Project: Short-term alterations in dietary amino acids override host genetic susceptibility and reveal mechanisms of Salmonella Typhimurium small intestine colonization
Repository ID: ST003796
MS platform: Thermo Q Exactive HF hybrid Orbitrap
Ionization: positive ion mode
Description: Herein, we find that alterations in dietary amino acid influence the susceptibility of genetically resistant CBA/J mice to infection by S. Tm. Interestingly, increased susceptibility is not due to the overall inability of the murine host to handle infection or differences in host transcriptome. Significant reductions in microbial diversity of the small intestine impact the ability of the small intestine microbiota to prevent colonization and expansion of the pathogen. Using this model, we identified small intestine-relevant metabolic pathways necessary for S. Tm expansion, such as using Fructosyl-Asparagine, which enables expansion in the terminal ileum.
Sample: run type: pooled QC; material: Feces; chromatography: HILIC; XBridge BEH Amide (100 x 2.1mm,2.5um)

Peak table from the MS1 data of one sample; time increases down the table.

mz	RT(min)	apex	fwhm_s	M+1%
478.262	2.40	5.2e5	37	-
502.310	2.41	1.9e6	15	-
121.040	2.41	9.8e5	7	-
466.279	2.41	9.7e5	20	-
1016.627	2.41	4.1e5	13	65
580.351	2.41	3.1e6	17	-
995.569	2.41	1.3e6	13	62
1014.583	2.41	1.1e6	15	40
489.310	2.41	6.6e5	12	28
520.330	2.41	6.6e5	15	32
484.300	2.41	6.2e5	23	-
129.331	2.41	4.7e5	18	-
498.268	2.42	5.6e5	13	-
581.355	2.43	9.4e5	17	-
480.308	2.43	8.0e5	14	-
499.320	2.43	5.2e5	21	-
573.357	2.43	5.1e5	16	-
516.289	2.43	4.4e5	10	-
340.187	2.44	4.9e5	7	-
1031.610	2.44	4.4e5	9	44
621.265	2.44	6.8e5	7	36
650.390	2.44	6.6e5	15	37
1013.580	2.45	1.8e6	16	-
457.338	2.45	5.8e5	13	34
850.251	2.45	1.1e6	12	79
1030.606	2.46	7.5e5	12	-
468.345	2.46	6.1e5	8	-
454.293	2.46	1.2e6	14	-
92.037	2.46	7.3e5	28	7
533.306	2.47	2.6e6	18	-
369.166	2.47	2.0e6	6	17
74.096	2.48	2.6e6	7	-
205.064	2.48	4.3e5	13	-
575.373	2.48	4.2e5	15	-
556.330	2.49	7.7e5	14	-
151.075	2.49	6.8e5	9	-
339.155	2.49	5.7e5	6	-
116.071	2.49	5.2e5	11	-
218.096	2.50	4.4e5	8	-
358.270	2.51	9.6e5	10	-
184.108	2.52	5.0e5	9	12
160.108	2.52	5.9e5	10	-
74.096	2.53	2.7e6	2	-
139.050	2.54	2.2e6	2	-
450.267	2.54	4.9e5	16	-
243.134	2.54	1.7e6	8	11
150.091	2.54	5.5e5	7	-
566.336	2.54	5.4e5	19	-
116.107	2.57	4.3e5	7	-
504.318	2.57	1.5e6	15	-
144.102	2.57	4.5e5	8	-
546.320	2.61	4.2e5	7	-
176.074	2.62	3.4e6	2	-
176.128	2.62	5.7e5	8	9
124.039	2.65	7.1e5	5	-
925.520	2.65	5.5e5	8	50
176.074	2.66	3.7e6	1	-
102.128	2.66	5.9e5	7	-
100.112	2.67	5.3e5	8	-
374.254	2.68	4.7e5	9	20
559.341	2.68	7.4e5	17	-
346.222	2.68	5.3e5	9	24
116.071	2.70	4.9e5	2	-
245.095	2.71	1.1e6	8	11
252.109	2.71	2.7e6	1	-
555.310	2.71	5.4e5	9	29
486.288	2.71	4.6e5	23	-
261.144	2.73	1.2e6	6	-
136.062	2.74	2.3e6	2	-
466.316	2.75	1.5e6	8	29
483.343	2.75	8.6e5	8	-
296.160	2.75	4.7e5	6	20
786.600	2.75	4.6e5	33	-
443.323	2.75	4.3e5	17	-
536.265	2.75	8.2e5	12	32
102.128	2.75	6.0e5	18	10
180.102	2.77	7.7e5	8	-
378.238	2.77	6.4e5	11	21
487.237	2.77	3.0e6	11	-
491.188	2.77	4.2e5	8	22
246.170	2.78	1.6e6	9	-
92.037	2.78	8.3e5	14	-
212.103	2.79	4.8e5	8	13
128.082	2.80	4.6e5	8	9
488.239	2.80	5.1e5	11	18
301.118	2.81	4.0e5	8	-
553.294	2.81	7.4e5	11	35
97.076	2.84	9.0e5	8	-
253.107	2.85	6.4e5	9	-
406.207	2.85	6.2e5	10	-
344.207	2.86	8.5e5	8	-
429.234	2.90	4.3e5	7	-
582.328	2.92	8.3e5	9	36
263.102	2.93	8.2e5	6	-
533.294	2.93	4.4e5	2	-
528.375	2.93	9.1e5	12	-
468.249	2.94	7.3e5	17	-
344.254	2.94	2.0e6	17	-
302.196	2.95	1.2e6	7	22
134.117	2.95	6.1e5	7	-
533.344	2.97	1.2e6	4	-
83.061	2.97	6.4e5	10	-
118.086	2.97	4.2e5	39	-
533.348	2.99	1.6e6	7	-
74.096	3.00	2.0e6	6	-
534.304	3.00	4.2e5	4	-
126.022	3.01	1.5e6	6	-
441.307	3.01	6.1e5	12	27
533.349	3.02	1.8e6	3	-
533.294	3.02	9.9e5	7	-
433.134	3.02	4.2e5	7	-
126.022	3.04	1.6e6	3	-
133.331	3.04	1.3e6	20	-
534.352	3.04	5.8e5	3	-
151.061	3.04	5.2e5	8	-
516.281	3.04	5.0e5	4	-
417.234	3.06	4.3e5	7	-
500.284	3.07	1.5e6	21	-
1041.105	3.07	1.0e6	16	-
439.242	3.07	9.2e5	20	19
534.309	3.07	6.1e5	5	-
534.305	3.07	5.5e5	8	-
500.294	3.08	1.7e6	20	-
91.055	3.08	5.0e5	10	-
137.046	3.09	3.0e6	2	-
74.096	3.09	1.6e6	5	-
533.349	3.09	1.9e6	3	31
791.472	3.09	4.7e5	4	-
1040.103	3.10	1.2e6	14	-
1033.092	3.10	5.7e5	2	-
533.293	3.10	7.2e5	3	-
560.335	3.10	5.2e5	19	-
1029.574	3.10	2.4e6	18	-
1049.117	3.12	5.4e5	5	-
519.298	3.13	9.3e5	20	-
105.070	3.13	5.0e5	19	-
337.252	3.13	4.7e5	18	-
438.239	3.13	3.3e6	22	-
126.022	3.13	1.8e6	8	-
436.160	3.13	1.5e6	12	25
774.446	3.13	8.6e5	13	-
1049.620	3.14	2.2e6	17	-
1040.604	3.14	1.3e6	15	-
158.154	3.14	4.1e5	9	-
782.457	3.14	1.2e6	11	99
652.337	3.14	1.1e6	8	-
530.219	3.14	8.1e5	20	-
429.307	3.14	4.2e5	20	-
358.143	3.14	2.2e6	12	18
133.580	3.14	5.8e5	21	-
783.460	3.15	8.0e5	8	53
1034.593	3.15	2.3e6	18	30
318.181	3.15	1.6e6	11	-
114.619	3.15	1.1e6	18	-
773.944	3.15	8.7e5	9	71
423.198	3.15	7.3e5	7	-
1041.606	3.15	5.8e5	14	-
119.085	3.15	4.1e5	18	-
133.329	3.16	2.2e6	21	-
482.273	3.16	2.1e6	37	-
497.304	3.16	1.3e6	18	18
501.287	3.16	4.7e5	18	-
1046.601	3.16	4.6e5	14	-
873.434	3.16	4.0e5	8	-
559.341	3.17	9.4e5	20	-
483.277	3.17	7.2e5	25	-
229.118	3.18	1.5e6	5	-
184.064	3.18	3.0e6	2	-
482.284	3.19	2.2e6	37	-
114.730	3.19	6.0e5	18	-
138.049	3.19	6.7e5	9	-
154.097	3.20	8.9e5	10	-
533.306	3.20	3.1e6	16	26
1032.091	3.20	9.9e5	12	-
533.294	3.20	8.2e5	8	25
516.280	3.20	7.6e5	7	-
253.128	3.20	5.3e5	4	-
463.270	3.21	1.8e6	19	-
1030.578	3.21	1.5e6	18	-
74.096	3.21	1.5e6	3	-
496.272	3.21	9.2e5	19	34
536.459	3.21	7.2e5	20	-
129.072	3.21	4.3e5	24	-
232.154	3.21	2.6e6	8	13
533.349	3.21	2.0e6	6	26
159.117	3.21	6.0e5	17	-
270.155	3.21	4.2e5	6	-
533.376	3.21	4.2e5	4	-
74.096	3.22	1.4e6	1	-
533.270	3.22	4.1e5	5	-
760.477	3.23	7.4e5	10	-
118.122	3.23	5.9e5	9	-
515.287	3.24	2.1e6	20	-
126.022	3.24	1.3e6	4	-
74.096	3.24	1.7e6	1	-
362.211	3.25	4.3e5	11	-
139.050	3.26	9.4e5	7	-
548.344	3.26	6.5e5	18	-
530.315	3.26	6.3e5	16	-
514.360	3.26	4.7e5	9	-
74.096	3.27	2.0e6	1	-
300.155	3.28	7.3e5	7	-
435.260	3.28	4.2e5	11	-
547.341	3.28	1.9e6	18	-
434.137	3.30	9.5e5	5	18
407.239	3.30	4.6e5	8	25
321.111	3.30	1.5e6	5	15
209.102	3.31	5.7e5	5	-
313.154	3.31	5.6e5	7	-
434.170	3.32	1.0e6	4	-
546.192	3.32	8.6e5	5	24
297.122	3.32	5.5e5	4	-
115.063	3.33	3.2e6	2	-
268.104	3.33	2.3e6	10	-
458.202	3.33	1.2e6	8	-
74.096	3.33	2.9e6	10	-
471.202	3.35	6.5e5	7	25
742.416	3.36	1.6e6	8	38
358.244	3.36	8.2e5	8	-
513.271	3.36	6.1e5	11	-
378.238	3.36	7.9e5	12	-
136.048	3.36	5.1e5	6	-
228.122	3.37	7.4e5	6	-
114.375	3.38	8.0e5	8	-
512.267	3.38	1.7e6	13	-
113.758	3.38	8.0e5	9	-
94.065	3.38	1.3e6	7	9
540.326	3.38	7.1e5	12	-
539.322	3.40	1.9e6	13	-
102.128	3.40	5.7e5	13	-
366.152	3.42	2.9e6	5	22
116.070	3.42	1.0e6	10	-
466.134	3.43	5.8e5	8	-
449.276	3.45	4.7e5	9	-
447.092	3.45	2.2e6	8	-
445.113	3.45	1.2e6	9	-
462.233	3.45	6.0e5	9	-
342.238	3.45	1.0e6	13	-
174.149	3.46	9.9e5	9	-
265.154	3.46	4.5e5	9	-
302.196	3.46	4.5e5	5	-
166.072	3.47	9.5e5	6	-
771.381	3.47	8.2e5	9	-
114.069	3.47	1.0e6	2	-
534.351	3.47	4.9e5	5	-
769.365	3.48	9.9e5	10	51
114.064	3.48	9.4e5	2	-
448.095	3.48	5.5e5	4	-
392.148	3.48	4.3e5	4	-
330.238	3.49	1.6e6	7	-
261.090	3.49	1.2e6	5	15
772.384	3.50	4.6e5	7	-
415.291	3.50	4.3e5	7	-
516.321	3.50	4.2e5	3	-
534.352	3.50	6.9e5	3	-
312.130	3.51	4.5e5	8	-
560.335	3.52	4.5e5	8	-
534.352	3.55	1.0e6	1	-
533.260	3.55	5.0e5	5	-
533.274	3.56	5.5e5	5	-
126.022	3.56	1.2e6	5	-
533.376	3.56	7.9e5	4	-
533.279	3.59	8.9e5	6	-
516.321	3.59	5.5e5	4	-
533.101	3.59	4.5e5	3	-
516.321	3.60	5.9e5	3	-
537.337	3.60	5.5e5	3	-
279.170	3.63	9.7e5	12	-
145.101	3.63	7.8e5	19	-
533.266	3.63	4.5e5	7	-
174.124	3.64	7.1e5	6	-
213.164	3.64	5.0e5	8	-
533.356	3.65	2.3e6	20	32
181.101	3.65	4.2e5	13	-
534.352	3.66	1.4e6	3	-
130.097	3.67	1.1e6	3	-
227.143	3.67	1.3e6	20	-
142.078	3.67	8.3e5	19	-
115.054	3.67	6.0e5	18	-
533.252	3.68	4.0e5	3	-
126.022	3.68	1.6e6	3	-
534.351	3.68	1.4e6	2	-
464.274	3.68	7.9e5	16	-
133.101	3.69	4.2e5	15	-
338.256	3.69	5.2e5	13	-
175.148	3.69	4.2e5	10	-
500.294	3.70	2.6e6	21	-
130.097	3.70	1.7e6	2	-
1042.106	3.70	9.1e5	11	70
208.064	3.70	8.9e5	16	-
133.331	3.70	3.5e6	19	-
1032.091	3.70	1.8e6	12	-
119.085	3.70	7.9e5	17	-
129.070	3.70	7.8e5	17	-
536.472	3.70	7.5e5	20	-
534.359	3.70	7.1e5	2	-
114.620	3.70	6.6e5	15	-
516.321	3.70	6.4e5	2	-
537.337	3.70	5.0e5	6	-
223.148	3.70	4.1e5	17	-
91.055	3.71	9.4e5	18	-
156.093	3.71	4.3e5	13	-
128.062	3.71	8.7e5	12	-
1033.092	3.71	6.8e5	12	-
209.132	3.72	2.7e6	15	-
143.086	3.72	1.1e6	15	-
171.117	3.72	8.0e5	14	-
141.070	3.72	7.6e5	14	-
533.550	3.72	5.2e5	17	-
165.070	3.72	5.1e5	6	-
225.164	3.72	4.1e5	14	-
118.065	3.72	4.0e5	18	-
1049.118	3.73	2.3e6	17	-
133.581	3.73	8.7e5	20	-
185.132	3.73	7.0e5	17	-
129.074	3.73	4.2e5	21	-
1040.103	3.73	3.6e6	16	77
530.219	3.73	1.9e6	21	-
126.022	3.73	1.8e6	10	-
515.316	3.73	1.3e6	16	-
559.340	3.73	1.1e6	22	-
319.242	3.73	6.9e5	14	-
533.557	3.73	5.8e5	21	-
536.459	3.74	1.8e6	21	-
537.470	3.74	5.7e5	21	-
531.214	3.74	5.2e5	20	-
1041.606	3.74	1.8e6	9	-
133.580	3.74	1.4e6	22	-
199.148	3.74	9.6e5	19	23
131.085	3.74	6.6e5	14	-
337.252	3.74	1.5e6	19	-
157.101	3.74	1.3e6	17	-
263.142	3.75	7.0e5	7	-
530.206	3.75	8.2e5	21	-
129.072	3.75	6.3e5	33	-
197.132	3.75	4.9e5	7	-
183.117	3.76	1.1e6	18	17
159.117	3.76	9.1e5	20	-
105.070	3.76	8.3e5	18	-
169.101	3.76	8.2e5	20	-
516.321	3.76	6.0e5	4	-
533.094	3.76	5.6e5	17	-
114.619	3.76	2.0e6	19	-
519.298	3.76	1.3e6	25	-
533.377	3.76	1.1e6	4	-
114.730	3.76	1.0e6	19	-
533.281	3.76	1.0e6	2	-
155.085	3.76	9.0e5	18	-
116.511	3.76	6.8e5	17	-
211.148	3.77	6.4e5	18	-
210.136	3.77	5.2e5	15	-
501.297	3.77	4.7e5	8	-
179.085	3.78	5.1e5	15	-
534.309	3.79	1.5e6	17	-
533.288	3.79	1.2e6	19	39
534.359	3.79	5.7e5	7	-
533.274	3.82	5.5e5	4	-
533.100	3.82	5.1e5	9	-
533.267	3.83	6.1e5	2	-
538.280	3.87	1.1e6	27	-
532.314	3.87	1.1e6	13	-
427.291	3.87	8.9e5	7	-
531.310	3.88	3.3e6	13	-
103.838	3.90	1.5e6	7	-
104.377	3.90	1.5e6	7	-
103.837	3.90	7.1e5	8	-
104.378	3.90	6.1e5	8	-
316.223	3.91	1.6e6	8	-
533.349	3.91	1.5e6	7	-
265.154	3.91	1.4e6	6	18
298.114	3.91	9.8e5	6	-
364.223	3.91	4.9e5	6	-
782.457	3.92	4.9e5	8	-
218.139	3.92	6.0e5	6	-
126.066	3.92	5.2e5	7	-
102.128	3.92	4.1e5	3	-
336.137	3.93	9.1e5	7	-
514.283	3.93	6.3e5	11	-
539.284	3.93	4.0e5	17	-
512.344	3.94	8.1e5	7	-
556.297	3.95	1.3e6	14	30
74.096	3.96	1.8e6	7	-
561.356	3.96	1.4e6	8	31
516.321	3.97	4.8e5	6	-
782.959	3.98	4.9e5	7	68
231.170	3.98	3.0e6	8	-
374.276	3.98	5.3e5	8	-
619.410	3.98	5.4e5	4	30
502.323	3.98	5.3e5	10	-
497.304	3.98	4.4e5	16	-
746.462	3.99	4.1e5	10	-
74.096	3.99	1.8e6	1	-
160.133	4.00	2.3e6	4	-
74.096	4.01	1.7e6	3	-
533.294	4.02	4.2e5	4	27
289.223	4.03	5.5e5	12	18
134.129	4.03	5.8e5	6	-
92.037	4.04	8.8e5	9	-
614.351	4.05	1.7e6	10	34
92.037	4.08	8.4e5	2	-
